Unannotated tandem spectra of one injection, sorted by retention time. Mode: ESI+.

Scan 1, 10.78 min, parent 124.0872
strong (>30%): 124.0867
medium (5-30%): 124.0406 123.0936
weak (<5%): 123.0594

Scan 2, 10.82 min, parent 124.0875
strong (>30%): 124.0869
medium (5-30%): 124.0385 123.0926
weak (<5%): 123.9668 123.0556

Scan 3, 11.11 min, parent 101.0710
strong (>30%): 101.0713
medium (5-30%): 100.0784 100.0588 101.3934

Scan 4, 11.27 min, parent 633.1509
strong (>30%): 633.1472
medium (5-30%): 223.0618 447.1187 373.0934 357.0722 372.0986
weak (<5%): 149.0532 631.4355 293.2150 301.0882 631.4764 295.1099 80.9478 269.0004 409.2385 348.1523 374.0931 551.1597 356.0600 301.0515 354.0867 400.2646

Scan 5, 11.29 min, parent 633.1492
strong (>30%): 633.1495
medium (5-30%): 373.0995
weak (<5%): 372.1009 225.0439 357.0669 223.0643 371.0970 355.0698 447.1282 226.0491 301.0632 299.0627 358.0691 287.0090 361.0231 224.0652 332.7116 300.0774 375.0970 166.1305 356.0756 285.0148

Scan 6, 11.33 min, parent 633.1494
strong (>30%): 633.1500
weak (<5%): 371.0995 356.0734 355.0676 225.0451 223.0625 286.0136 447.1246 357.0678 373.0995 227.0431 297.0779 285.0051 372.0972 375.0960 233.1649 207.0356 356.0394 285.9881 360.0323 359.0624 471.3754

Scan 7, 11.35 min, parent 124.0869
strong (>30%): 124.0874
medium (5-30%): 123.0916 124.0417 123.0539

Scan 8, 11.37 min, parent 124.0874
strong (>30%): 124.0869
weak (<5%): 122.0250

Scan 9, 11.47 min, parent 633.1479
strong (>30%): 633.1533
medium (5-30%): 225.0440 373.0992 294.8865 242.0764 502.0160 226.9570 290.8563 293.1660 264.2331 299.1125 456.3292 630.2385 197.0072 360.0299 354.0648 387.3134 631.2494 361.1588 497.9670 629.5038 550.0953

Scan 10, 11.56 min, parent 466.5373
strong (>30%): 466.5339
medium (5-30%): 242.2812
weak (<5%): 152.0874 462.4779 98.9590 214.2525 167.0302 235.0914 289.0612 347.0045 221.1896 352.8123 427.3667 413.2638 299.1178 399.2072 464.3812

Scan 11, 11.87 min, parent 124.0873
strong (>30%): 124.0875
medium (5-30%): 123.0919 124.0410
weak (<5%): 123.9628 123.0507

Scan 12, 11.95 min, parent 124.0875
strong (>30%): 124.0874
medium (5-30%): 123.0918 124.0386
weak (<5%): 123.0530

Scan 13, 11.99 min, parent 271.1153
strong (>30%): 271.1126
medium (5-30%): 155.0293 247.2305 199.0867 225.1589 233.1337

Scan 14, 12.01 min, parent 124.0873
strong (>30%): 124.0871
weak (<5%): 82.0661

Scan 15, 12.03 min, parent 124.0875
strong (>30%): 124.0875
weak (<5%): 83.0581

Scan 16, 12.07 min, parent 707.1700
strong (>30%): 707.1688
weak (<5%): 447.1193 223.0650 184.0741 357.0706 371.0964 300.0614 373.1016 301.0555 705.5988 704.5964 374.0997 375.1032 297.0853 431.0854 356.0699 448.1086 372.1032 299.0656 705.5354 359.0308 226.0512

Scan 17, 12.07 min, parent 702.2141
strong (>30%): 371.1026 225.0446 299.0646 359.0262 355.0721 223.0635 445.1134 285.0080 297.0846 429.0925 356.0685
medium (5-30%): 286.0122 373.0940 339.2876 360.0355 372.0976 357.0740 430.0874 167.0591 300.0687 301.0585 446.1228

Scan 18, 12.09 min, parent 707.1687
strong (>30%): 707.1674
weak (<5%): 371.1039 299.0634 705.5887 372.0986 447.1125 703.5750 356.0710 373.1002 225.0592 355.0704 446.1207 445.1159 184.0735 223.0653 281.0452 300.0611 227.0413 357.0713 301.0612 301.2018 704.5815

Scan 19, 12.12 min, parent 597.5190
strong (>30%): 597.5197 595.4971
medium (5-30%): 314.2881 310.3089 332.2997 284.2964 267.2717 580.5511 595.3465 299.2660 432.9714 594.3955 201.0658 284.9911 567.2553 332.2693 580.5114 576.5612 137.1335 364.3568 379.0816 226.2562

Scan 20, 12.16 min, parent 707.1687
strong (>30%): 707.1690
weak (<5%): 705.5991 447.1209 446.1209 703.5856 356.0744 704.5957 429.0944 354.0748 184.0754 637.9225 565.5283 448.1126 343.0090 255.1526 223.0661 705.2262 705.4636 373.1089 91.0589 192.0002 304.9200

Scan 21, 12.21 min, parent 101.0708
strong (>30%): 101.0714
medium (5-30%): 100.1118 100.0767

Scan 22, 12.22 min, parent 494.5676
strong (>30%): 494.5658
medium (5-30%): 492.5522 340.3620 285.8162 176.1464
weak (<5%): 280.9997 199.0650 162.9094 158.9620 353.2387 242.2863 123.1107 453.1281 177.1185 270.3114 313.1087 481.2314 90.9742 462.2627 242.2580 481.0807

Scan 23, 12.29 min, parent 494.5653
strong (>30%): 494.5642
medium (5-30%): 492.5473
weak (<5%): 175.0881 492.1396 230.0009 354.0728 328.1000 475.3936 374.0606 184.8868 226.0733 446.8025 140.8202 162.9051 293.2259 345.0894 449.0012 451.0423 333.9341 481.1856 320.8601

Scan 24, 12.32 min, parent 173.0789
strong (>30%): 173.0793 130.0614
medium (5-30%): 166.7923 112.1159 128.0438

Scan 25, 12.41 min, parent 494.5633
strong (>30%): 494.5659
medium (5-30%): 492.5436
weak (<5%): 492.2632 184.8917 382.7966 270.3144 293.1632 183.2141 291.0371 379.2063 448.9940 492.1164 135.0318 216.9272 242.8474 244.0736 383.2850 406.8286 362.9141 256.2539 447.2144 279.1695

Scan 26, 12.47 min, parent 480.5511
strong (>30%): 480.5495
medium (5-30%): 352.8147 295.0396 97.0664 330.7856
weak (<5%): 423.3765 315.9195 478.4473 354.0829 313.9338 406.4813 312.0585 466.1128 440.1960 438.1139 288.9253 227.0859 256.1315 235.0148

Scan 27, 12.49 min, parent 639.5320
strong (>30%): 639.5325
medium (5-30%): 637.5402 77.0594 636.5305 237.0744 276.1708 329.2459 235.1307 471.8360 330.2504
weak (<5%): 572.5405 255.0943 355.2625 438.0870 444.9105 576.7919 417.8796 205.1932 252.2729 467.8610 502.7762 573.5302

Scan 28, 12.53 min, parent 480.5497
strong (>30%): 480.5486
weak (<5%): 416.3057 314.1118 208.9095 450.0747 128.8685 432.8711 246.8844 466.3904 352.2574 465.2773 180.0357 355.9942 181.0438 242.8421 332.0988 425.2604 257.9045 252.9398 313.7995 478.3809 478.9904

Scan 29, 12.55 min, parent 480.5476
strong (>30%): 480.5485
weak (<5%): 132.9953 380.4262 242.0651 230.1140 171.9998 169.9795 432.8528 478.2948 257.2125 474.1396 278.0547 253.0419 364.7802 438.1084 368.7867 122.0705 478.4568

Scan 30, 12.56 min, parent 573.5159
strong (>30%): 573.5229 571.5023
medium (5-30%): 529.4858 119.0871 221.0892 570.5796 571.4312 215.1872 108.0861 351.1086
weak (<5%): 101.0703 257.1873 571.3279 301.2696 570.5019 125.9755 182.0152 291.2112 424.1721 513.3275 167.0696 175.1483

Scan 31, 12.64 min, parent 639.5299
strong (>30%): 639.5303
medium (5-30%): 636.5439 637.5188 637.5558
weak (<5%): 637.4316 195.7880 578.5935 348.2983 238.0739 572.5469 637.6849 371.0863 573.4713 244.1684 573.5425 610.8575 595.1793 360.3002 606.5587 117.0909 175.1367 457.3974

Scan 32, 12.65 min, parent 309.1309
strong (>30%): 309.1273 274.0910
medium (5-30%): 136.0391 184.0700 168.0794 167.0335 168.0383 242.9523 85.1052 123.0450 157.1038 290.0899 122.0323 140.9053 232.0833 253.1396 132.0454 210.0810 279.1571 292.0902 151.0102 286.0813

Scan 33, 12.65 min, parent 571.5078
strong (>30%): 571.5095 568.5621
medium (5-30%): 569.5684 300.2858 550.5563 282.2816 283.2890 403.7212
weak (<5%): 99.0826 184.8876 235.2129 528.8185 569.4876 242.9477 292.7691 567.5706 270.2707 568.4055 195.1447 135.1159 335.0476 312.3247

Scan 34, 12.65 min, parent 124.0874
strong (>30%): 124.0865
weak (<5%): 83.0633

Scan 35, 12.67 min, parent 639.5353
strong (>30%): 639.5307
medium (5-30%): 636.5168 337.2401 637.7878 636.4341 384.3245 637.5531 234.1722 117.0897 269.9691 424.7389 296.2741 101.0701 342.2108 572.5015 380.9086 513.6765 429.7834 637.5165
weak (<5%): 329.2439 430.2555 591.3333

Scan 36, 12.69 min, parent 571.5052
strong (>30%): 571.5046
medium (5-30%): 568.5613 300.2902 569.5757 569.4794 302.2933
weak (<5%): 331.9841 182.0805 434.1322 366.1474 264.0881 138.0527 507.0580 568.6809 271.2722 469.4720 525.6061 285.8079 372.0914 560.9445 184.8846 400.8998

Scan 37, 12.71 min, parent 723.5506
strong (>30%): 723.5502
medium (5-30%): 243.1956 721.0126 393.8637
weak (<5%): 108.0842 242.1852 720.4950 244.2063 721.9058 147.0036 690.4963 721.5717 388.8740 151.1179 292.3128 112.1157 221.1396 243.9436 601.5264 590.2555 109.1041 272.2530

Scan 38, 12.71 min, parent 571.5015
strong (>30%): 571.5034
medium (5-30%): 568.5623 569.5710 300.2870
weak (<5%): 569.4842 283.2892 292.8331 305.8866 556.6689 190.9030 254.2833 284.2947 282.2753 303.3154 313.3378 404.9614 568.2834 197.0779 270.2792 301.3125 335.9599 169.0671

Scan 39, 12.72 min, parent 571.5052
strong (>30%): 571.5067
medium (5-30%): 568.5615 569.5732 282.2741 300.2914 569.4825
weak (<5%): 569.4500 324.3401 95.0863 362.9292 90.9748 406.1378 519.1354 184.8933 212.2362 283.2510 312.3241 548.1277 81.0684 283.2879 552.5543 267.0595

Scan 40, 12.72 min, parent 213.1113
strong (>30%): 213.1145
medium (5-30%): 133.0781 153.0504 146.0889

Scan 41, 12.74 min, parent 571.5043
strong (>30%): 571.5068
medium (5-30%): 568.5664 569.5716
weak (<5%): 282.2818 300.2937 310.3096 213.1469 569.4517 525.7360 137.0571 233.2243 311.3127 323.9122 87.0392 312.3156 537.5174 553.5356 273.9789 485.2651 568.3694 252.2671 295.1559

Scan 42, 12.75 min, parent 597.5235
strong (>30%): 597.5211
medium (5-30%): 595.5081 594.4097
weak (<5%): 595.4187 328.2539 264.9740 439.2473 293.6965 310.2797 158.9643 354.0894 187.1456 315.2641 392.9969 87.0404 400.2578 484.7585 497.2813 183.1164 594.6030 283.2670 186.1261

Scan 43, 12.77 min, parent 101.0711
strong (>30%): 101.0713
medium (5-30%): 100.0780

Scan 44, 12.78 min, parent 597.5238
strong (>30%): 597.5230
medium (5-30%): 595.5026 594.1531 593.9017
weak (<5%): 594.6655 505.3334 472.5063 596.0041 553.3792 580.5562 324.3627 508.7935 157.1288 259.8922 594.5135 594.4042 595.3917 184.8868 593.6505 297.1113 339.7483 121.0162

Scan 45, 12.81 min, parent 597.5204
strong (>30%): 597.5232
medium (5-30%): 595.4995 594.1542 595.5930
weak (<5%): 283.2734 272.1108 531.5279 593.4013 594.4583 267.2713 210.1124 468.3108 486.8405 276.2310 134.0166 150.0612 293.2075 184.8885 309.2549 310.9308 595.7510 117.0894

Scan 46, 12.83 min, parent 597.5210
strong (>30%): 597.5208
medium (5-30%): 595.5062 594.1422
weak (<5%): 551.7664 468.3293 328.3217 513.2852 595.3417 594.9235 523.7056 90.9776 594.4044 312.3309 593.6618 576.5724 314.2959 399.2008 594.5899 438.7958 458.9935 346.7877 371.2105

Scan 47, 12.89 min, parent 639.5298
strong (>30%): 639.5319
medium (5-30%): 636.5408 637.5218 573.5206
weak (<5%): 316.7181 622.3351 157.1200 370.3622 324.1638 330.2668 495.2485 579.4212 595.1488 283.2643 307.0562 574.5450 385.0786 121.0123 223.0608 254.2838 637.5977 572.5085

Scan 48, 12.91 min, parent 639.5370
strong (>30%): 639.5391 637.5208
medium (5-30%): 636.5237 571.3838 238.0540 503.2889 636.1456 446.7997 385.2669 573.4758 575.5641 334.0534 556.2321 564.5591 574.5164 329.2593 465.1072 121.1026 572.4940 386.9577 175.1326 321.2767

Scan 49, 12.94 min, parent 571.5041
strong (>30%): 571.5058
medium (5-30%): 568.5657 300.2861
weak (<5%): 569.5588 545.3710 244.2919 179.0817 312.3224 568.4747 551.5426 568.8727 489.8800 569.4446 138.0526 270.2776 444.2025 165.0902 269.2634 309.2820 95.0835 267.0628 293.3013

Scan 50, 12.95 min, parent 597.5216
strong (>30%): 597.5189
medium (5-30%): 595.4933
weak (<5%): 595.5510 525.8483 310.3067 595.2977 567.8702 577.5583 348.1918 226.9632 315.2708 579.5588 593.9060 117.0917 582.3454 594.4076 266.2846 109.0984 328.3441 594.1539 277.2306 99.0829

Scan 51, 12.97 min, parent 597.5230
strong (>30%): 597.5209
medium (5-30%): 594.1608 593.8995 595.5112
weak (<5%): 310.3152 312.3128 577.5635 354.0876 578.5629 584.9982 594.5837 429.2872 595.6064 184.8904 327.2971 345.9743 593.4069 531.5308 334.2796 249.2087 298.3103 313.2087

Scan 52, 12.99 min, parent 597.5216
strong (>30%): 597.5225
weak (<5%): 594.1566 595.5038 593.8966 594.5952 312.3321 595.3792 311.3159 314.2849 594.4122 594.6320 275.2734 189.1776 81.0295 216.0313 123.1183 123.0891 525.3913 593.6643 497.2263 314.3321 393.1658

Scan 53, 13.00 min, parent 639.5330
strong (>30%): 639.5325
medium (5-30%): 637.5364 636.5376 637.4601
weak (<5%): 637.1561 80.9395 87.0559 219.1796 303.0749 617.0157 241.1940 578.5807 579.0490 636.9453 637.2050 123.1107 178.1640 226.9474 543.3983 572.5315 596.3729 637.6885

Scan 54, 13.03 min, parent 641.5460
strong (>30%): 639.5330 641.5479
medium (5-30%): 275.1672 639.4119 639.9457 455.2883 228.1563 349.1328 357.8927
weak (<5%): 578.5748 638.5685 637.5302 467.2083 603.4539 574.4733 630.8887 286.8618 405.9504 415.0392 195.8047 616.9477 639.6758

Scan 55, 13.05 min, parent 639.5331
strong (>30%): 639.5282
medium (5-30%): 636.5299 637.5289 573.5450
weak (<5%): 214.1909 291.2699 145.0987 314.1769 637.1724 226.0347 355.0848 362.3518 198.0311 637.1383 336.3221 636.5891 636.6856 281.0463 299.1285 309.2727 605.5883 255.2903

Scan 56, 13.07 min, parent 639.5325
strong (>30%): 639.5289
medium (5-30%): 637.5242 145.0694 636.5289 571.7865
weak (<5%): 136.1024 81.0295 261.1353 121.0149 352.7961 383.1712 637.5787 148.9350 157.0108 267.0265 282.2650 496.3169 527.4820 534.4044 284.8175 310.3039 317.7148

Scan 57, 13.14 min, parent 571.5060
strong (>30%): 571.5063
medium (5-30%): 568.5623 569.5753 282.2825 300.2861
weak (<5%): 569.4763 274.9329 368.0713 435.1106 179.0981 516.8254 484.9964 232.0922 312.3330 462.0408 134.0218 529.4907 164.9192 296.2538 265.2703 301.2880 342.7449

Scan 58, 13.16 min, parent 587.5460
strong (>30%): 587.5483
weak (<5%): 305.2238 191.1819 306.2432 307.7021 496.3145 514.0118 417.2673 583.8759 396.9315 377.2532 248.8605 475.4665 497.8438 565.8557 108.0836 322.1959 409.7789 95.0870 563.3831 439.4149 565.0571

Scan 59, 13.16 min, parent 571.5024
strong (>30%): 571.5075
medium (5-30%): 568.5722 282.2776 569.4812 300.2844 569.5638 301.2924
weak (<5%): 166.9008 150.1333 553.5589 569.4427 139.0554 141.0222 505.4841 125.0972 406.3399 298.0856 336.9199 169.0467 310.3133 569.2084 312.3352

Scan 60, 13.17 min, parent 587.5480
strong (>30%): 587.5468
weak (<5%): 267.8518 357.8928 254.8656 585.4699 108.0822 255.2995 307.7045 325.2216 512.0417 107.9699 139.0530 219.0944 342.6744 525.8422 585.4157 331.2553 137.1086 584.5074 415.9380 422.9263 299.1390

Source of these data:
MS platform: maXis
Method: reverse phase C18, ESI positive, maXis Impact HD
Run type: blank
Data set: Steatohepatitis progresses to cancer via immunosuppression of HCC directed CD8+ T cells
